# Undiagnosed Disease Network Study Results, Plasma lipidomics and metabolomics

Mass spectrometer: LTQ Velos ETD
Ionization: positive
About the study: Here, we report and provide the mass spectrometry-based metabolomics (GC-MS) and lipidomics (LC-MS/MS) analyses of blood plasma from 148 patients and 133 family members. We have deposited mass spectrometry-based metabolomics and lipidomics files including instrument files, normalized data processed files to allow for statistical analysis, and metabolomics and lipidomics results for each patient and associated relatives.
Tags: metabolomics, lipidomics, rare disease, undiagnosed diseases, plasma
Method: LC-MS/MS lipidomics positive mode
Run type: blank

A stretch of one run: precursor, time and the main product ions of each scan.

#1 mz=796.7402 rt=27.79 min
strong (>30%): 523.5457 551.5861
medium (5-30%): 495.5386 537.5702 796.7438
weak (<5%): 509.5455 579.6207

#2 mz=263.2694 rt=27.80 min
strong (>30%): 132.1385

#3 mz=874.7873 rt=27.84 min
strong (>30%): 575.5295 577.5374 601.5464 603.5247 857.8136
medium (5-30%): 549.4792 589.5414 839.7928 857.1822 874.7861
weak (<5%): 573.5197

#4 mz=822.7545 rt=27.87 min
strong (>30%): 549.6021 551.5511
medium (5-30%): 523.5250 537.5477 563.5646 577.5961 805.8447
weak (<5%): 521.5064 535.5345 565.5724 579.6080

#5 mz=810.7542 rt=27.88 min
strong (>30%): 537.5306 551.5019
medium (5-30%): 509.5039 523.5304 565.5222 791.8760
weak (<5%): 579.5450 792.8678

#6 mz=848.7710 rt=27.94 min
strong (>30%): 549.5210 551.5209 575.5646 577.5291
medium (5-30%): 547.5550 563.5403 603.5931 831.7783
weak (<5%): 561.5268 589.5217 591.5836 605.6620 830.9808

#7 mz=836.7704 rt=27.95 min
strong (>30%): 537.5417 549.5496 551.5314 563.6010 565.5257 577.5831
medium (5-30%): 535.5377 579.5551 591.5989 819.8461

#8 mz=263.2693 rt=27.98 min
strong (>30%): 132.1384

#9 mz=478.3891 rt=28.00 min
strong (>30%): 460.3563 461.2748
medium (5-30%): 123.0457 303.1227 322.1275 337.3089 347.0275 377.3062 390.3278 391.2876 393.2529 415.2972 417.3875 418.1787 419.1938 420.2053 421.2136 432.4381 433.3330 434.2037 435.2895 436.2295 442.1199 443.3038 459.4298 462.2513 469.4752 470.3710

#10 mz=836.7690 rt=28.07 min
strong (>30%): 537.5526 549.5429 551.5658 563.6169 565.5556 577.5892
medium (5-30%): 535.5516 579.5878 591.5729 819.8651 836.7571

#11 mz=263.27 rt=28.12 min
strong (>30%): 132.1385

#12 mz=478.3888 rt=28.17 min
strong (>30%): 418.2786 459.7937 460.5489 461.3707
medium (5-30%): 304.9928 337.3503 347.2796 348.2714 365.2650 390.3940 391.4036 393.2301 398.4131 407.2485 415.1645 416.4234 417.4919 419.2622 420.2521 421.2249 433.3948 434.3670 435.2907 437.0627 441.4129 442.3568 443.3406 450.3961

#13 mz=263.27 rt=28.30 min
strong (>30%): 132.1385

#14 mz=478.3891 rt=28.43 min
strong (>30%): 418.3022 460.3886 461.3185
medium (5-30%): 321.1998 348.2824 365.2873 377.2861 379.2260 391.3590 393.1902 403.1828 415.2244 416.5037 417.4255 419.2136 420.2734 421.2604 423.2458 432.4799 434.4461 435.3192 437.2862 442.3309 443.2892 459.4986 462.2938 469.2888
weak (<5%): 399.2840

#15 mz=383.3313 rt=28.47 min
strong (>30%): 383.3289
medium (5-30%): 365.2498
weak (<5%): 123.0247 137.0918 157.0451 163.1905 183.0632 239.2174 247.2802 251.0942 253.1560 295.2444 309.1579 323.2232 325.2570 327.2238 337.2489 339.2551 341.2584 347.2344 366.2999

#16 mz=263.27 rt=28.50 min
strong (>30%): 132.1385

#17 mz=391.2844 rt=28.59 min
strong (>30%): 113.1240 149.0111 149.9971 279.1783 280.1468
medium (5-30%): 71.0905 166.9644 168.1252 261.0554 262.1214 332.2285 357.1618 374.3284 375.2272
weak (<5%): 123.1359 156.9388 195.1854 286.3416 334.1920 356.3238 364.2658 384.3429

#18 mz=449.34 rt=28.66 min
strong (>30%): 389.1884 431.2975
medium (5-30%): 239.1194 277.2217 279.1214 290.2096 291.2462 335.1555 343.3805 361.3843 369.3566 375.1916 387.2453 390.0083 391.2157 403.1917 405.3000 407.2293 413.3872 414.3806 432.2007
weak (<5%): 133.0299 177.1523 289.2975 309.3098 347.1058 385.4301 440.5065

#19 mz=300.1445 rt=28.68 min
strong (>30%): 199.1205 282.1255 283.1394
medium (5-30%): 168.1361 200.1638 215.1158 226.2541 240.1860 241.2026 254.2924 256.1378 257.2007 258.1740 258.9998 265.1703 268.2579
weak (<5%): 212.2309 223.2410

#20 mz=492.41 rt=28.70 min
strong (>30%): 270.2432 492.4095
medium (5-30%): 97.0646 99.0440 101.0591 113.0594 115.0765 167.9944 175.1124 224.0204 412.2270 474.4784
weak (<5%): 94.9603 107.8779 112.9350 129.9019 140.8381 178.1132 200.8574 217.8342 234.2316 278.7505 314.6810 329.0756 457.8660

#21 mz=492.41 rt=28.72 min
strong (>30%): 432.2495 474.4016 475.3001 483.8643
medium (5-30%): 123.1116 270.2975 325.2518 362.2691 378.0248 391.3123 403.0421 404.2955 407.1245 419.1802 430.3751 431.3818 433.2387 434.2120 435.1706 439.3233 447.5127 448.3134 456.2750 457.3199 464.3326 473.7134 484.5330
weak (<5%): 388.2889

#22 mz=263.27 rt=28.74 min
strong (>30%): 132.1385

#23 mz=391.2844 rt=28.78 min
strong (>30%): 149.0383 150.0204 279.1428 280.1569 374.2818
medium (5-30%): 113.1023 114.1093 167.0889 261.2374 262.1531 332.2204 357.2775 375.2157
weak (<5%): 99.0650 157.1514 168.0390 307.1358 329.3205 330.3629 333.2513 348.2917 356.3185 364.1069 384.2335

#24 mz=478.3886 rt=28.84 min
strong (>30%): 460.4434 461.2879 478.3956
medium (5-30%): 391.2063 393.2016 418.3506 419.2764 420.1203 421.2776 434.3145 435.2438 443.3215 459.5381
weak (<5%): 293.2509 301.1105 337.2844 347.1718 348.2041 364.2875 397.0265 401.3781 405.3377 415.4334 417.3344 432.2209 433.4439 442.2878 450.7134

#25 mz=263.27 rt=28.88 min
strong (>30%): 132.1385
weak (<5%): 104.9924

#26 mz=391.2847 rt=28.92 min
strong (>30%): 113.0956 149.0048 150.0101 279.1275 280.1382 374.2460
medium (5-30%): 167.1215 168.1042 261.0236 262.1878 332.1933 334.1150 348.1885 357.2129 373.3984 375.2281
weak (<5%): 123.0933 195.1401 329.3014 331.2589 333.2982 364.3065 384.2681

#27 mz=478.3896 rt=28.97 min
strong (>30%): 460.3566 461.2911
medium (5-30%): 293.1164 307.3390 321.2210 335.2809 337.3115 351.2566 365.3134 391.3052 393.0699 394.1286 398.4629 415.3044 416.3016 418.2503 419.2144 420.2253 421.2943 433.2857 434.3483 435.2796 437.4161 442.2540 443.2662 469.2536
weak (<5%): 141.1324 390.2470

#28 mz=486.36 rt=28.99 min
strong (>30%): 101.0606 157.0549 181.0832 236.0291 241.8231 265.1434 283.2623

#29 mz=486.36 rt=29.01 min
strong (>30%): 399.2849 468.3776 469.2993
medium (5-30%): 311.2861 398.4404 401.1858 410.2590 426.2042 428.3071 450.1612 451.3726 467.7550 477.6706
weak (<5%): 326.3393 328.1060 337.2987 342.2560 347.0082 354.2724 360.1740 369.3120 374.2908 381.0517 382.1833 439.9796 440.7812 442.4232 443.3357

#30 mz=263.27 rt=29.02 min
strong (>30%): 132.1385
weak (<5%): 104.9923

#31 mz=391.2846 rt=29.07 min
strong (>30%): 113.1229 149.0239 150.0226 279.1914 280.1598 374.1437
medium (5-30%): 114.1440 166.9833 168.0037 261.2380 262.1382 332.0608 356.1476 357.2570 375.2154
weak (<5%): 177.1992 195.0787 333.2460 334.1609 348.3161 384.2767

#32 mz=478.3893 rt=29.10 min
strong (>30%): 418.2675 460.3867 461.2851
medium (5-30%): 123.0928 279.1615 347.3486 348.2719 349.2755 361.3046 379.3179 389.4251 391.2711 393.2072 401.3380 414.6636 415.4261 416.3149 419.2109 420.2768 421.2263 433.2358 434.3238 435.2400 442.4475 443.2444 462.2437 469.2648 470.0025

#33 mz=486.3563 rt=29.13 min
strong (>30%): 283.2635 443.7229
medium (5-30%): 102.1296 140.1558 179.9377 198.9531 226.1825 238.8683 265.9679 320.8475 395.2512 481.0439

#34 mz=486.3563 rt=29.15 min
strong (>30%): 399.3003 468.2690 469.2984
medium (5-30%): 255.3072 283.3344 398.3651 401.2737 410.2544 412.2895 414.3204 426.2316 428.2341 451.3207
weak (<5%): 343.2772 356.2434 396.2748 397.3037 423.2948 425.5219 427.2111 430.2272 441.4088 442.3354

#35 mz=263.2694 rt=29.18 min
strong (>30%): 132.1385
weak (<5%): 104.9923

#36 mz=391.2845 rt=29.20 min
strong (>30%): 113.1266 149.0365 150.0330 279.2172 280.1869
medium (5-30%): 71.1048 114.0933 167.0349 168.0312 260.9010 262.0669 332.2646 357.2899 373.4583 374.3289 375.2867
weak (<5%): 196.2138 333.3127 334.1661 356.3851

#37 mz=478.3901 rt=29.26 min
strong (>30%): 418.2176 419.1847 460.4405 461.3196
medium (5-30%): 293.1907 306.1878 337.3670 341.3741 361.1373 365.3280 390.7302 391.3768 393.0968 394.1140 401.2160 415.3531 416.2739 417.4280 420.2530 421.2119 434.3349 435.2295 436.3131 442.0887 443.2879 459.3474 469.3066 469.9550

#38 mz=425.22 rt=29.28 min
strong (>30%): 425.2210
medium (5-30%): 365.1811 407.2755
weak (<5%): 123.0078 181.0538 195.1841 237.2020 239.0310 251.1775 253.2484 267.1588 281.1108 293.2318 295.1604 309.1492 313.1833 323.1637 337.1720 343.2222 351.2189 366.4441 367.2607 379.2750 381.1540 383.3025 389.3786 406.4225 408.3308

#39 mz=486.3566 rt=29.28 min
strong (>30%): 96.9921 130.0221 135.1179 260.8096 266.7061 267.0483 283.2628 290.2645 312.7926 354.1934 359.1842 381.1788 408.8345
medium (5-30%): 93.8633 476.7101

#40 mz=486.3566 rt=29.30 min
strong (>30%): 399.2577 468.3406 469.2517
medium (5-30%): 367.2886 398.3531 401.0915 410.3337 412.1406 425.4549 426.2261 427.3258 428.2356 441.5251 450.2395 451.2785 467.6978
weak (<5%): 253.2696 255.2128 311.2519 326.2308 327.0895 339.3829 388.1731 396.1517 404.1446 440.1788 442.3364 443.1659

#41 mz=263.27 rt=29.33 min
strong (>30%): 132.1385
medium (5-30%): 104.9922

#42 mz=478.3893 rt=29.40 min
strong (>30%): 418.2506 460.3696 461.2523
medium (5-30%): 123.1003 279.1924 333.2810 337.2157 351.2690 365.3810 379.2718 391.2689 393.1175 401.0224 403.1791 404.2356 415.1459 419.1766 420.1675 421.2330 433.3255 435.1939 436.1902 437.2137 442.2361 443.1348 459.4029 469.1855 470.0210

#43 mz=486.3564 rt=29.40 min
strong (>30%): 97.8820 114.0721 123.0420 134.1684 147.9164 180.1316 255.2304 283.2634 342.0887 354.2419 360.7623 409.4188 442.0571

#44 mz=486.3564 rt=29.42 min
strong (>30%): 399.2647 468.2266 469.2207
medium (5-30%): 283.3127 398.1982 401.1930 426.1639 427.4929 428.3013 440.3770 450.3286 451.3613 477.3465
weak (<5%): 255.2303 339.4211 359.3637 365.0063 367.1996 385.1751 400.4750 401.8000 404.1776 410.1438 414.3877 429.2985 441.5083 442.3272 443.8734

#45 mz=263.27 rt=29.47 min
strong (>30%): 132.1385
medium (5-30%): 104.9922

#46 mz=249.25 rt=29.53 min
strong (>30%): 132.1058
medium (5-30%): 118.1336 231.1629

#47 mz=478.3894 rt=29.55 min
strong (>30%): 418.2268 419.1927 460.3344 461.2804
medium (5-30%): 301.2490 337.2791 348.2662 349.1521 362.1853 365.2375 377.1101 379.1342 391.2568 393.1184 394.0793 404.4048 415.2752 416.3724 417.4108 420.2061 421.2447 432.3913 434.3291 435.3227 442.4186 443.3226 459.4583 469.4548

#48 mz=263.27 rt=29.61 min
strong (>30%): 132.1386
medium (5-30%): 104.9924

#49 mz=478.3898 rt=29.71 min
strong (>30%): 460.3474 461.2952
medium (5-30%): 278.8163 307.2332 309.2856 347.2648 348.3656 361.3496 365.1963 376.3712 379.2425 391.2811 393.1685 394.0481 401.3756 415.2282 416.3524 417.3350 418.2587 419.1837 420.1456 421.1449 433.4384 434.3507 435.2976 442.4774 443.3380 469.5294

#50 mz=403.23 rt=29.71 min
strong (>30%): 283.2636
medium (5-30%): 284.2671 384.2283

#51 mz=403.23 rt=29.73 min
strong (>30%): 283.2551
medium (5-30%): 284.2388 329.0953 385.2209
weak (<5%): 343.1906 359.0593 361.1469 384.2893 386.1892
